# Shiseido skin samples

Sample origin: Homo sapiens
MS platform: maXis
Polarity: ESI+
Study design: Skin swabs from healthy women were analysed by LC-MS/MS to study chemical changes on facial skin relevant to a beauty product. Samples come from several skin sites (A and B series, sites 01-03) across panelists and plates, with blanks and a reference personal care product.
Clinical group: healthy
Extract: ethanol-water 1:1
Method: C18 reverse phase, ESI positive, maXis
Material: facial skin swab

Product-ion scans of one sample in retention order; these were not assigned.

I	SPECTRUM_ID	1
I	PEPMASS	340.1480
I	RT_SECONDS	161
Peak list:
95.0475(8)
129.0518(10)
131.0871(9)
133.0872(14)
153.0531(23)
160.0556(8)
164.0462(9)
168.0547(14)
193.0637(8)
217.0654(8)
217.1077(10)
219.0822(27)
237.0621(11)
239.0946(9)
239.1547(9)
263.1056(18)
287.1372(9)
322.1511(10)
324.1364(11)
325.1408(9)
330.1776(10)
338.1531(100)

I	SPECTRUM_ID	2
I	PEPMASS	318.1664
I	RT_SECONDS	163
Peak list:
89.0596(55)
107.0668(41)
109.0265(32)
111.0447(16)
125.0576(23)
131.0755(13)
133.0857(100)
151.0953(79)
153.0547(19)
195.1237(73)
213.0605(17)
215.0877(31)
239.1474(43)
241.1082(35)
249.1076(19)
259.1205(23)
263.1021(16)
271.0537(17)
283.1740(27)
285.1255(14)
303.1422(32)
318.1699(42)

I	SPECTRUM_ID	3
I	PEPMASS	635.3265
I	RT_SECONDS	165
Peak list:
109.0253(10)
125.0597(7)
133.0861(16)
153.0537(31)
177.1143(8)
195.1218(9)
197.0791(18)
215.0910(9)
239.1506(16)
241.1079(29)
259.1173(33)
285.1336(15)
303.1427(78)
304.1445(9)
329.1566(7)
347.1696(100)
348.1727(15)
391.1963(60)
392.2003(14)
435.2211(18)
603.3200(33)
604.3257(10)

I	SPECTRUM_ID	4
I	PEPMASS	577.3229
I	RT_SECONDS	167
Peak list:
117.0345(20)
133.0872(100)
133.1176(26)
163.0919(17)
177.1121(26)
185.0793(19)
195.1112(19)
215.1281(20)
233.1503(17)
250.1804(23)
265.0919(26)
304.0569(17)
325.0667(17)
361.1842(22)
363.0490(27)
373.0610(21)
404.0919(19)
467.0103(20)
489.1320(22)
503.2929(20)
528.0597(25)
529.2601(21)

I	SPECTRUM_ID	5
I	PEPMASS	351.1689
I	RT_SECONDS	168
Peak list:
89.0595(31)
109.0286(26)
123.1112(17)
125.0606(23)
129.0520(30)
133.0850(60)
153.0539(54)
173.0793(98)
174.0815(28)
175.0965(18)
177.1088(16)
207.0930(19)
217.1050(100)
241.1082(22)
259.1175(34)
261.1275(79)
303.1425(27)
305.1497(47)
329.1637(24)
347.1772(24)
349.1821(24)
351.1740(39)

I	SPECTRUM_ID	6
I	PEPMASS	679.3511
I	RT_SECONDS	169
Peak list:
109.0280(10)
133.0842(13)
153.0540(28)
177.1093(6)
197.0799(21)
239.1504(9)
241.1061(30)
259.1170(26)
283.1743(8)
285.1306(20)
303.1427(58)
329.1583(9)
347.1705(100)
348.1728(16)
381.1803(5)
391.1950(86)
392.1975(13)
435.2222(54)
436.2269(6)
479.2472(11)
647.3497(34)
648.3546(12)

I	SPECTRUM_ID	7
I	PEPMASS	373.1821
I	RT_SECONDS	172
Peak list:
109.0283(23)
129.0520(35)
133.0867(50)
153.0532(55)
173.0775(81)
195.1196(29)
197.0799(17)
207.0907(19)
217.1047(100)
229.1117(22)
239.1539(19)
241.1108(31)
259.1196(19)
261.1300(66)
285.1319(20)
303.1464(49)
305.1555(52)
306.1623(26)
317.1552(14)
347.1698(29)
349.1783(13)
373.1813(35)

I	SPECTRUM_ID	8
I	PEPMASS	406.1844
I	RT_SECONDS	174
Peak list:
89.0596(9)
133.0863(8)
151.0972(5)
153.0534(10)
173.0765(36)
174.0815(7)
177.1128(5)
217.1038(33)
219.0785(9)
241.1063(7)
261.1313(24)
305.1525(15)
306.1549(6)
349.1825(18)
379.1926(9)
379.7005(10)
380.1953(6)
389.1693(5)
391.1932(10)
393.2068(5)
403.6927(100)
404.1948(48)

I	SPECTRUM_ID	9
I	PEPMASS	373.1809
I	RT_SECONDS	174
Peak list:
89.0593(21)
109.0257(23)
129.0544(46)
133.0854(41)
151.0957(41)
153.0528(49)
154.0586(20)
173.0779(86)
197.0811(33)
217.1031(100)
219.0849(15)
229.1073(19)
239.1508(32)
251.1214(16)
261.1307(86)
303.1443(22)
304.1522(25)
305.1542(88)
306.1587(16)
347.1653(48)
349.1855(34)
371.1733(16)

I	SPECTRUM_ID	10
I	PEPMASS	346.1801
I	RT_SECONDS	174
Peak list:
89.0579(55)
97.0359(21)
109.0237(24)
124.0491(19)
133.0866(37)
153.0527(82)
160.0651(19)
195.1318(25)
226.1444(24)
236.0734(18)
239.1459(28)
240.1518(21)
254.1353(100)
259.1106(19)
260.1487(25)
263.1612(19)
300.8552(23)
317.1612(22)
326.1533(24)
327.2038(20)
344.1648(33)
344.6648(44)

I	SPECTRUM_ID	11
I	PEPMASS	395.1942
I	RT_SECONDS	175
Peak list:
109.0281(41)
129.0513(26)
133.0846(65)
153.0527(35)
173.0767(100)
195.1205(19)
217.1027(82)
241.1045(23)
259.1124(13)
261.1295(80)
283.1761(14)
285.1300(22)
295.1451(13)
303.1461(16)
305.1553(89)
317.1575(16)
347.1682(15)
349.1810(46)
350.1847(13)
391.1919(25)
393.2072(22)
395.1990(33)

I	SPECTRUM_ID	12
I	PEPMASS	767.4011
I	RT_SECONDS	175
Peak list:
133.0899(16)
153.0524(24)
177.1087(13)
197.0784(11)
241.1069(41)
242.1056(14)
285.1313(56)
303.1426(23)
347.1684(60)
348.1674(13)
391.1967(65)
392.2009(15)
435.2246(91)
436.2244(17)
479.2510(100)
480.2552(23)
523.2738(98)
524.2788(19)
567.3006(68)
568.3028(19)
735.4019(30)
736.4022(17)

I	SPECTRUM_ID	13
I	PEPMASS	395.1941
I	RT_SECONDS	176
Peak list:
87.0399(12)
89.0586(37)
109.0264(17)
133.0830(56)
135.0435(15)
151.0940(22)
153.0536(19)
173.0775(49)
177.0972(13)
193.0849(20)
195.1194(19)
217.1037(36)
259.1130(13)
261.1312(100)
303.1394(13)
305.1591(77)
306.1623(15)
349.1794(41)
350.2006(13)
379.1884(11)
391.1949(28)
393.2072(33)

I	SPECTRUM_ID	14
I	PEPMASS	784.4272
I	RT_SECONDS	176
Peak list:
110.0293(18)
133.0874(26)
153.0527(52)
177.1139(22)
197.0797(44)
241.1042(56)
259.1178(38)
285.1313(39)
303.1441(82)
327.2019(16)
329.1532(20)
347.1732(52)
373.1853(17)
391.1937(54)
435.2201(70)
436.2261(20)
479.2459(75)
480.2539(23)
523.2729(81)
567.3052(100)
735.4043(89)
736.4131(27)

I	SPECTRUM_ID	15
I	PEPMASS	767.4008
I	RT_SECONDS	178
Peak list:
109.0277(13)
133.0841(10)
153.0522(16)
197.0835(12)
241.1068(37)
259.1143(8)
283.1757(8)
285.1351(29)
303.1440(22)
329.1669(8)
347.1667(38)
373.1863(9)
391.1979(69)
392.2019(16)
435.2222(100)
436.2277(17)
479.2478(58)
480.2502(24)
523.2707(23)
567.3008(6)
735.4002(28)
736.4089(7)

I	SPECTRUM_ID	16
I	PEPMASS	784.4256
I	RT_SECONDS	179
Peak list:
109.0284(49)
153.0541(46)
179.0668(14)
241.1028(14)
242.1106(12)
285.1295(44)
303.1394(15)
329.1584(31)
347.1674(30)
373.1912(15)
391.1971(44)
392.2047(14)
435.2206(67)
436.2228(22)
479.2473(95)
480.2551(25)
481.2606(14)
523.2740(100)
567.2994(46)
568.3086(30)
735.4001(28)
735.4510(12)

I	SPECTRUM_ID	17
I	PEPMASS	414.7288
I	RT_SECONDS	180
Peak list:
89.0598(20)
109.0269(50)
124.0935(23)
133.0848(44)
151.0958(27)
153.0546(26)
168.1245(16)
173.0778(58)
195.1200(60)
197.0780(24)
217.1035(100)
239.1451(20)
241.1097(30)
259.1142(23)
261.1305(87)
283.1778(36)
285.1275(20)
305.1561(82)
317.1599(29)
327.1985(22)
349.1796(24)
391.1923(52)

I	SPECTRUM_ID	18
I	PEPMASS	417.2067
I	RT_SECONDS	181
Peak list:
89.0572(19)
133.0838(27)
135.0443(13)
151.0916(15)
153.0531(31)
173.0771(81)
195.1221(33)
197.0775(12)
217.1049(97)
239.1493(11)
241.1073(26)
261.1310(100)
303.1427(31)
305.1549(70)
306.1614(21)
327.1988(12)
347.1700(15)
348.1699(15)
349.1829(60)
350.1852(22)
391.1979(45)
393.2137(20)

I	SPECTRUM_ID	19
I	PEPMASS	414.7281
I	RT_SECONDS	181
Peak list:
133.0851(69)
151.0959(59)
152.0999(28)
153.0519(70)
173.0777(60)
175.0971(40)
177.1103(22)
195.1228(82)
217.1041(88)
239.1440(68)
241.1049(36)
261.1342(73)
283.1762(31)
300.2091(27)
305.1584(72)
327.1921(27)
347.1699(59)
348.1680(38)
349.1816(52)
371.2260(27)
391.1957(100)
392.1997(27)

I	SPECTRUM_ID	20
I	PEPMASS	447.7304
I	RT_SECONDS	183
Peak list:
109.0264(18)
133.0839(16)
153.0549(15)
173.0780(23)
217.1053(52)
233.0675(32)
239.1536(17)
241.1085(21)
261.1311(70)
277.0931(33)
285.1341(27)
305.1558(100)
306.1634(23)
329.1577(26)
349.1826(57)
391.1967(21)
393.2074(42)
423.2188(40)
431.2058(41)
435.2294(23)
437.2308(25)
438.2356(20)

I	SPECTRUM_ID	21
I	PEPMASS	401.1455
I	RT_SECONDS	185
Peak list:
89.0609(18)
133.0823(28)
167.0687(35)
217.0828(42)
220.0930(21)
227.0806(18)
251.0558(18)
258.0591(19)
279.0997(36)
310.0779(23)
311.1261(19)
315.0895(51)
322.1191(30)
330.1105(100)
331.1156(34)
333.1241(25)
339.1254(21)
343.1145(25)
351.1223(40)
371.1560(18)
383.1495(85)
384.1495(22)

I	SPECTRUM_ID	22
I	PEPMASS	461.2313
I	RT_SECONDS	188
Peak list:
87.0427(16)
89.0619(26)
109.0255(14)
133.0859(30)
151.0961(16)
153.0526(22)
173.0795(32)
174.0817(15)
217.1050(80)
239.1546(26)
261.1312(100)
283.1703(14)
305.1563(78)
317.1662(20)
327.2036(27)
347.1668(20)
349.1819(78)
350.1881(16)
391.1967(27)
392.1969(14)
435.2218(47)
437.2330(17)

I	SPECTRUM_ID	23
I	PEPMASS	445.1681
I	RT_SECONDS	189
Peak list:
146.1113(26)
177.1166(31)
181.0168(33)
203.0779(38)
203.1143(24)
225.0879(52)
232.1254(29)
250.1670(26)
313.1249(26)
319.1618(30)
322.3449(28)
328.9360(32)
347.1672(25)
350.9345(29)
390.8460(26)
393.2145(31)
400.1691(32)
400.2130(28)
400.6721(28)
428.8553(33)
443.1823(25)
443.2355(100)

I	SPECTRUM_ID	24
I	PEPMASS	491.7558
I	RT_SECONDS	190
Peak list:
153.0518(74)
178.1151(52)
183.0758(45)
189.0429(53)
207.0536(56)
217.1015(66)
237.0865(35)
239.1504(58)
261.1396(85)
266.1116(41)
283.1763(36)
327.2005(71)
329.1597(78)
349.1801(100)
361.6824(47)
366.0175(37)
373.1923(35)
391.1959(50)
393.2191(75)
437.2268(48)
467.2416(56)
479.2454(51)

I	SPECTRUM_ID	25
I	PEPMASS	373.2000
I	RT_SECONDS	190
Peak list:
89.0591(100)
109.0328(40)
129.0511(30)
133.0859(76)
133.1010(33)
166.0889(83)
177.1252(37)
179.1229(45)
188.1016(57)
221.1386(36)
239.0930(30)
258.0762(30)
259.0270(34)
272.8841(35)
329.8884(35)
331.2175(36)
333.9023(32)
339.1219(32)
346.1385(42)
352.8929(30)
370.7171(32)
371.1685(37)

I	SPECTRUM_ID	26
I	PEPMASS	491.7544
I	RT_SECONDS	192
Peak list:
153.0534(22)
173.0742(30)
195.1226(38)
197.0824(30)
217.1018(48)
226.1667(19)
261.1324(100)
283.1752(24)
300.2086(19)
305.1542(31)
327.2034(21)
349.1846(60)
391.2042(19)
393.2110(31)
435.3541(18)
437.2350(31)
438.2656(18)
457.1987(17)
467.2384(20)
475.2218(21)
479.2507(37)
489.3355(19)

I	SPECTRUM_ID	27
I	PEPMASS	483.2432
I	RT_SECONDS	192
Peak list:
89.0562(39)
133.1151(36)
151.0970(35)
177.1127(33)
195.1225(36)
232.0197(33)
241.0969(38)
261.1255(100)
283.1787(35)
283.9029(34)
305.1544(89)
349.1914(65)
350.1862(52)
393.2122(68)
394.2233(44)
434.9185(36)
435.2175(57)
464.8823(34)
468.2032(35)
470.1970(33)
481.2534(42)
483.2493(60)

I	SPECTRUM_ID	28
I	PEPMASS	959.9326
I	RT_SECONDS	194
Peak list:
193.0914(100)
440.1273(44)
543.2349(59)
564.2847(52)
605.2151(68)
611.2042(65)
643.8289(77)
644.0097(95)
655.8109(85)
672.1851(45)
674.3309(53)
693.9700(65)
729.3118(50)
731.7817(65)
788.7495(62)
805.6313(69)
807.8647(62)
869.1981(51)
874.6898(50)
955.4800(53)
956.4016(58)
957.9818(72)

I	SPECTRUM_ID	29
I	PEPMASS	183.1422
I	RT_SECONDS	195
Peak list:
100.0743(29)
109.0970(6)
111.9457(11)
113.9601(11)
123.1180(6)
125.9817(8)
141.9603(10)
156.1381(100)
157.1390(31)
159.9691(18)
166.9599(3)
177.9883(8)

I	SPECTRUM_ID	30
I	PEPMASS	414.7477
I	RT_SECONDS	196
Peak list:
87.0435(4)
89.0594(57)
131.0685(8)
133.0861(100)
134.0883(5)
144.0806(6)
175.0936(6)
177.1115(56)
188.1039(8)
195.1265(6)
199.1216(5)
210.1125(6)
221.1363(25)
232.1262(4)
233.0748(9)
239.1496(8)
283.1752(21)
327.1988(10)
328.1982(6)
371.2295(6)
391.1822(4)
406.2485(21)

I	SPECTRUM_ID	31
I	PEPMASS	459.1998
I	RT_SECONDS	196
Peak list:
89.0662(12)
145.0163(9)
189.0406(12)
233.0696(42)
234.0772(15)
251.0828(14)
277.0946(21)
278.0958(12)
306.1514(9)
327.9333(11)
383.1777(12)
392.1835(13)
409.1803(12)
415.2045(9)
425.2218(61)
425.7213(16)
427.2260(10)
435.1811(12)
436.2145(100)
436.7159(21)
437.7072(11)
457.1545(14)

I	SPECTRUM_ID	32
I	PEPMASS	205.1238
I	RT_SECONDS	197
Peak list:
89.0420(88)
105.0331(66)
137.1285(49)
159.9688(58)
168.0614(22)
178.1259(44)
179.1209(100)
185.1082(82)
188.9670(31)
189.0869(76)
196.1309(65)
197.0219(14)

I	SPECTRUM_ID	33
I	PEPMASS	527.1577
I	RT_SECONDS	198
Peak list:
153.0517(5)
165.0953(6)
181.0486(100)
182.0530(15)
183.0636(8)
185.0800(37)
199.0565(16)
222.1454(5)
223.1247(5)
241.1563(6)
261.1334(10)
269.0482(5)
325.0971(7)
343.0953(23)
349.1852(5)
365.1749(7)
380.7183(7)
383.7007(7)
395.3065(7)
414.9034(5)
457.8199(5)
500.9915(5)

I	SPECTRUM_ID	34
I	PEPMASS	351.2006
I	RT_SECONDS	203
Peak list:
99.0031(83)
109.0360(81)
165.0865(51)
173.0097(54)
235.1028(46)
272.2225(13)
273.1509(60)
277.1003(54)
282.0012(49)
283.0039(49)
289.0683(30)
303.8653(84)
327.0823(75)
328.1008(31)
332.3852(89)
333.2014(100)
334.2110(68)
335.1875(47)
337.3970(51)
341.4125(54)
349.1561(54)
349.1979(54)

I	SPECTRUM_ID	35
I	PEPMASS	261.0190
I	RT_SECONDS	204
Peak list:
83.0578(28)
100.0997(18)
137.0565(25)
162.0076(5)
162.9686(21)
182.0183(21)
209.0746(30)
225.0051(100)
226.7431(6)
241.9830(14)
243.0178(67)
245.0201(26)
250.9757(20)

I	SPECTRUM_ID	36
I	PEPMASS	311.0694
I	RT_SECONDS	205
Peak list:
92.0451(10)
93.0576(10)
108.0423(30)
155.0679(10)
156.0112(89)
156.0761(100)
157.0812(6)
218.0219(15)
230.0775(14)
232.0906(4)
245.1036(60)

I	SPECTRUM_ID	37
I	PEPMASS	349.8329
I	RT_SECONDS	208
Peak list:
85.0676(35)
89.0576(100)
90.0605(30)
133.0845(77)
141.0531(28)
163.0326(33)
177.1109(73)
215.1274(35)
218.0959(41)
240.1033(43)
251.0797(43)
264.1100(47)
271.1286(36)
277.0957(43)
287.1606(30)
295.1063(44)
296.8641(31)
306.9944(29)
315.9348(38)
316.2776(45)
316.7592(36)
331.8915(28)

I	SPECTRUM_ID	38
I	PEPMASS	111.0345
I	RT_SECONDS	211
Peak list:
74.9290(80)
74.9772(66)
87.0032(81)
88.0210(100)

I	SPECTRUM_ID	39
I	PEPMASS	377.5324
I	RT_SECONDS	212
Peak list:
88.0145(23)
133.0846(100)
134.0864(41)
137.0596(29)
143.0655(24)
152.0566(23)
161.0646(24)
174.0707(55)
177.1081(61)
207.0525(25)
233.0695(59)
234.1274(28)
240.1107(65)
251.0798(76)
261.1055(24)
262.1333(51)
277.0935(52)
283.1678(42)
284.1357(32)
320.0847(23)
371.8724(72)
372.2042(60)

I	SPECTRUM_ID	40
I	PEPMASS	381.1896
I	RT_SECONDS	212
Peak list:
89.0576(45)
133.0866(65)
146.0903(32)
177.1101(55)
189.0429(39)
233.0668(24)
234.0678(25)
251.0896(24)
254.1395(20)
277.0959(21)
283.1793(19)
284.0992(18)
298.1652(21)
306.1220(19)
312.8674(20)
329.8935(20)
331.8904(28)
335.8488(24)
347.1356(27)
347.1850(16)
378.8293(18)
379.1993(100)

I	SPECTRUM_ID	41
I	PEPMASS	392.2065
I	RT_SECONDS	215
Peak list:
87.0418(8)
89.0585(70)
111.0715(8)
117.0913(11)
133.0836(100)
168.0426(9)
175.1287(8)
177.1124(82)
186.1171(8)
189.1248(8)
195.1195(10)
199.1239(14)
206.1385(8)
221.1374(33)
239.1492(9)
252.1655(11)
258.1046(8)
283.1797(27)
294.9373(8)
327.2015(15)
353.0372(8)
377.2274(8)

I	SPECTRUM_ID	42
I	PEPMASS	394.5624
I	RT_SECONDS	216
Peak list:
89.0590(100)
124.0789(20)
131.0676(13)
133.0865(87)
168.1029(16)
173.1253(17)
175.1029(12)
176.1005(13)
177.1152(38)
178.0844(16)
188.0999(36)
191.0438(18)
221.1314(16)
239.1546(16)
243.1476(18)
251.1678(13)
283.1750(15)
327.1872(17)
328.2142(17)
365.0644(13)
372.1478(14)
376.8717(14)

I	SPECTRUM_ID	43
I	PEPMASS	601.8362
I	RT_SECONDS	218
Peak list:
87.0418(17)
89.0605(43)
89.0800(9)
91.0735(8)
117.0913(10)
131.0689(11)
133.0846(100)
135.0995(15)
156.1004(10)
175.0935(8)
177.1126(92)
195.1320(8)
199.1226(16)
221.1389(53)
233.0687(9)
239.1577(14)
243.1461(12)
265.1618(18)
306.3405(9)
419.2737(10)
519.7789(9)
590.4991(8)

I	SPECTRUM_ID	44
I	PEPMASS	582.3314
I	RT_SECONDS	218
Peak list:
143.1019(65)
145.0671(57)
177.1113(100)
213.0329(60)
273.0563(70)
279.0718(74)
310.1960(70)
320.1141(62)
323.8437(83)
373.0715(62)
407.8700(67)
411.2181(58)
442.1491(62)
451.2179(66)
474.2256(64)
475.4492(67)
475.7982(68)
476.3024(59)
524.7893(63)
565.2563(74)
567.3042(99)
579.3466(66)

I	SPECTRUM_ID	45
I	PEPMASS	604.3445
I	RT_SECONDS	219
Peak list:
89.0569(26)
107.0605(10)
117.0905(11)
118.1048(14)
131.0686(10)
133.0848(100)
133.1081(11)
142.0846(11)
157.0841(12)
164.1065(25)
175.0931(11)
177.1095(49)
179.0774(11)
183.0988(11)
219.1268(20)
221.1355(22)
243.1530(11)
263.1488(11)
283.1745(22)
368.0547(10)
530.3893(19)
555.2789(11)

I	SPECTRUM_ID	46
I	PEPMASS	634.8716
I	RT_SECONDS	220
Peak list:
89.0591(38)
131.0654(19)
133.0853(100)
133.1124(14)
134.0888(34)
177.1073(25)
210.1167(45)
221.1316(16)
265.1606(26)
295.7025(23)
309.1935(44)
327.1948(25)
331.1716(26)
411.1194(16)
415.2652(18)
419.2266(15)
471.7857(17)
560.0040(19)
604.3005(34)
614.8726(20)
632.4367(15)
633.3181(20)

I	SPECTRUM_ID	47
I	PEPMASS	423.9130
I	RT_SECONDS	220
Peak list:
89.0678(21)
90.0648(18)
133.0858(100)
153.0847(17)
155.0962(29)
177.1124(54)
195.1233(24)
221.1412(42)
235.0909(20)
243.2558(27)
283.1677(22)
292.0748(22)
300.8746(22)
303.2765(23)
308.1522(17)
311.1349(22)
321.0909(20)
339.1608(18)
371.2223(20)
381.2572(26)
407.0709(23)
412.8713(19)

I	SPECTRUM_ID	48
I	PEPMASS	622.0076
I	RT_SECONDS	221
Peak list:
107.0887(29)
167.9384(29)
188.0073(34)
191.9533(34)
195.0621(33)
233.0737(34)
237.8990(29)
256.9301(32)
265.9417(29)
269.9356(73)
289.9334(29)
309.0007(32)
366.1570(37)
368.8599(32)
371.9770(37)
373.9684(45)
413.9809(39)
428.9402(28)
437.2178(33)
455.9795(29)
540.0023(100)
565.2872(34)

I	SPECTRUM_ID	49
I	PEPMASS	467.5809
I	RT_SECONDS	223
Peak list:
87.0462(9)
89.0586(75)
117.0907(9)
133.0867(100)
155.0970(11)
166.0927(12)
177.1115(53)
188.1055(11)
210.1158(18)
221.1395(12)
232.1250(15)
233.0718(11)
254.1443(11)
263.1400(9)
265.1566(11)
276.1556(9)
277.0988(18)
283.1729(26)
347.1652(10)
465.2440(19)

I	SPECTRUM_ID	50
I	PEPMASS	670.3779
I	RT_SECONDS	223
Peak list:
89.0569(100)
102.0697(50)
133.0863(89)
177.1158(56)
177.1384(55)
184.0355(29)
203.1105(34)
261.1353(35)
265.1610(35)
360.7874(34)
392.2240(34)
395.7986(43)
409.8617(40)
441.2769(47)
491.1593(32)
573.3489(31)
576.2023(35)
577.3842(33)
577.9438(30)
612.3257(45)
668.4469(40)
670.3856(97)

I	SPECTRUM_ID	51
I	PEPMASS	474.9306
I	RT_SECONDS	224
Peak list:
89.0589(31)
107.0681(15)
113.0598(11)
117.0913(14)
131.0645(18)
133.0851(100)
133.1115(10)
155.0987(12)
166.0885(18)
177.1111(79)
178.1118(11)
188.1022(22)
189.0502(12)
221.1371(26)
233.7882(13)
243.1511(10)
254.1433(10)
265.1627(11)
277.0949(11)
283.1775(23)
327.1984(18)
474.9285(10)

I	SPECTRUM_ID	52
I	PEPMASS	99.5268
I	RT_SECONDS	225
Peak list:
81.5190(35)
82.3786(7)
88.0193(41)
90.5236(36)
97.0266(100)
99.5304(46)

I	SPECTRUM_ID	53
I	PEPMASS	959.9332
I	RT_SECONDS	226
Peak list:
119.0830(49)
239.1313(72)
251.1596(67)
277.0210(66)
282.0705(47)
284.1073(63)
396.2478(49)
407.3498(50)
469.9233(58)
470.3060(51)
496.5965(100)
584.8192(67)
588.1007(63)
695.1541(55)
708.1827(49)
803.2286(57)
810.4841(53)
818.6418(65)
849.0923(48)
864.3126(54)
958.0109(81)
958.3906(53)

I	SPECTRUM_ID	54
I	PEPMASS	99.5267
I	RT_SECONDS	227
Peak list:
79.0148(100)
80.9921(43)
89.0806(10)

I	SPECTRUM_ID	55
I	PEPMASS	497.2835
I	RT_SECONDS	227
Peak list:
89.0575(97)
113.0601(16)
117.0900(12)
131.0703(24)
133.0845(100)
155.0968(18)
164.1020(16)
177.1094(48)
201.1098(11)
210.1266(9)
219.1004(10)
221.1439(17)
265.1547(10)
265.1787(17)
276.1526(17)
283.1736(22)
311.8630(9)
327.1966(10)
371.2245(10)
399.4844(10)
447.5174(9)
481.2695(11)

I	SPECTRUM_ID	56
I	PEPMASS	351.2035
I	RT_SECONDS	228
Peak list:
125.0406(27)
143.0703(24)
153.0914(24)
172.9346(10)
179.0657(19)
197.0999(29)
200.9223(23)
211.1466(37)
251.1244(24)
271.2873(5)
275.0887(15)
280.9337(5)
321.9004(26)
331.1526(13)
331.1854(22)
332.9689(28)
333.2315(15)
339.9488(16)
344.9630(17)
349.1954(100)
349.2251(29)
349.2913(20)

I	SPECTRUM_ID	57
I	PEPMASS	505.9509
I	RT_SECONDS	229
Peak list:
87.0674(21)
89.0597(31)
124.0792(27)
133.0836(100)
157.0921(15)
162.0731(15)
175.0969(25)
177.1108(100)
178.1156(22)
179.1229(15)
191.0995(21)
199.1231(26)
221.1395(16)
239.1469(18)
276.8767(18)
318.3204(15)
320.1786(15)
321.1189(14)
371.2264(38)
384.0019(24)
451.4890(32)
459.1252(17)

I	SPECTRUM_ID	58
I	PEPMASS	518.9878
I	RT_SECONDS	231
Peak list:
124.0788(57)
133.0855(59)
177.1206(61)
245.1204(31)
248.1098(41)
253.0086(52)
268.0836(32)
278.1144(31)
283.1729(38)
285.1905(33)
314.1687(53)
318.8710(36)
374.0445(40)
412.8369(31)
434.9681(33)
489.9749(44)
491.2509(45)
507.5203(32)
508.0116(100)
509.9976(34)
512.7316(37)
517.3313(40)

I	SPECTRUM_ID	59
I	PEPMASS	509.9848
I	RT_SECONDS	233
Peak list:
95.0244(22)
175.0734(26)
230.1217(22)
243.1156(24)
247.1227(23)
272.0370(24)
294.0335(26)
327.1808(25)
344.8625(26)
345.2222(29)
366.8420(23)
396.4597(28)
404.0250(27)
451.4882(78)
489.4084(30)
498.4940(61)
504.1711(37)
506.4484(27)
507.0111(40)
507.2646(31)
507.4960(100)
508.0246(23)

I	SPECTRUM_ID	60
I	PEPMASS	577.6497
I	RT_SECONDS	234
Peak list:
89.0593(100)
133.0846(46)
164.1054(18)
177.1120(50)
221.1390(67)
239.1487(33)
240.0871(20)
240.1492(14)
258.8562(17)
265.1637(18)
283.1721(19)
285.1599(21)
349.2161(18)
365.9571(17)
435.2233(19)
500.9881(15)
504.2580(15)
504.5662(19)
520.0213(16)
523.5267(19)
540.9513(17)
575.2612(19)
